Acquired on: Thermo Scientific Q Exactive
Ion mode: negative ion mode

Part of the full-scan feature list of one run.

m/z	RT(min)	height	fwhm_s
202.012	14.37	5.4e5	20
156.928	14.40	1.9e6	16
158.939	14.42	1.2e6	14
156.990	14.44	1.3e8	18
254.968	14.44	4.3e6	14
352.945	14.44	2.3e6	11
294.903	14.44	2.1e6	14
158.970	14.44	1.3e6	14
392.880	14.44	7.9e5	13
142.975	14.44	6.4e5	18
408.911	14.44	6.0e5	11
252.892	14.44	5.5e5	17
310.934	14.47	1.5e6	11
276.972	14.47	1.1e6	20
114.980	14.47	1.0e6	21
137.996	14.47	6.0e5	20
212.957	14.47	4.8e5	16
239.016	14.49	2.0e6	37
156.928	14.49	1.4e6	16
134.894	14.82	6.0e5	19
141.069	14.85	5.9e5	8
126.905	14.89	4.7e6	31
116.928	14.89	4.0e6	6
94.980	14.89	2.1e6	53
194.905	14.89	1.1e6	8
158.939	14.89	8.5e5	6
236.952	14.89	5.4e5	6
262.955	14.89	5.0e5	8
146.965	14.92	1.6e6	7
172.957	14.92	1.3e6	6
154.062	14.92	1.2e6	23
238.994	14.92	1.0e6	12
104.035	14.92	9.0e5	6
204.970	14.92	8.0e5	10
196.994	14.92	7.2e5	7
154.947	14.92	6.4e5	6
99.006	14.94	8.2e6	36
155.002	14.94	3.0e6	125
360.989	14.94	8.5e5	9
286.973	14.94	8.2e5	9
260.998	14.94	5.5e5	13
246.981	14.96	4.4e6	12
320.997	14.96	1.6e6	15
368.976	14.96	9.3e5	11
116.972	14.96	7.8e5	6
221.030	14.96	6.6e5	7
442.992	14.96	4.7e5	10
181.009	14.99	1.2e7	54
119.017	14.99	9.8e6	10
179.038	14.99	8.4e6	10
328.984	14.99	3.4e6	15
143.991	14.99	1.4e6	14
141.029	14.99	9.0e5	5
532.982	14.99	8.9e5	18
200.054	14.99	5.9e5	7
120.016	14.99	5.7e5	6
403.000	15.01	1.4e6	17
485.002	15.01	1.1e6	16
122.022	15.01	8.5e5	21
567.005	15.01	7.7e5	18
680.957	15.01	6.2e5	16
598.954	15.01	5.3e5	8
263.012	15.02	1.3e7	48
140.963	15.02	9.0e6	9
127.001	15.02	2.4e6	13
450.979	15.02	9.9e5	12
614.986	15.02	9.4e5	24
411.990	15.02	6.2e5	45
141.069	15.03	6.6e6	14
116.071	15.03	9.3e5	18
410.987	15.05	5.6e6	47
627.975	15.05	8.8e5	13
142.996	15.07	8.1e5	37
140.997	15.07	7.1e5	4
116.972	15.08	9.8e5	31
140.998	15.08	8.1e5	21
545.971	15.08	4.8e5	15
386.786	15.10	7.8e5	10
553.011	15.11	1.2e6	41
926.965	15.11	6.7e5	19
492.990	15.12	5.1e6	44
750.980	15.12	8.8e5	15
762.960	15.12	6.7e5	20
791.981	15.12	6.7e5	16
594.989	15.12	5.2e5	15
553.988	15.12	4.7e5	10
345.015	15.13	1.8e7	45
427.018	15.13	9.2e6	44
696.989	15.13	7.7e5	26
832.982	15.13	5.5e5	25
668.976	15.14	7.5e5	16
635.014	15.14	6.5e5	39
586.973	15.14	5.9e5	14
844.963	15.15	7.4e5	19
533.991	15.16	1.0e6	36
709.978	15.16	7.3e5	17
127.001	15.17	2.2e6	7
141.070	15.18	1.0e7	19
778.991	15.18	5.6e5	28
575.494	15.19	5.5e5	19
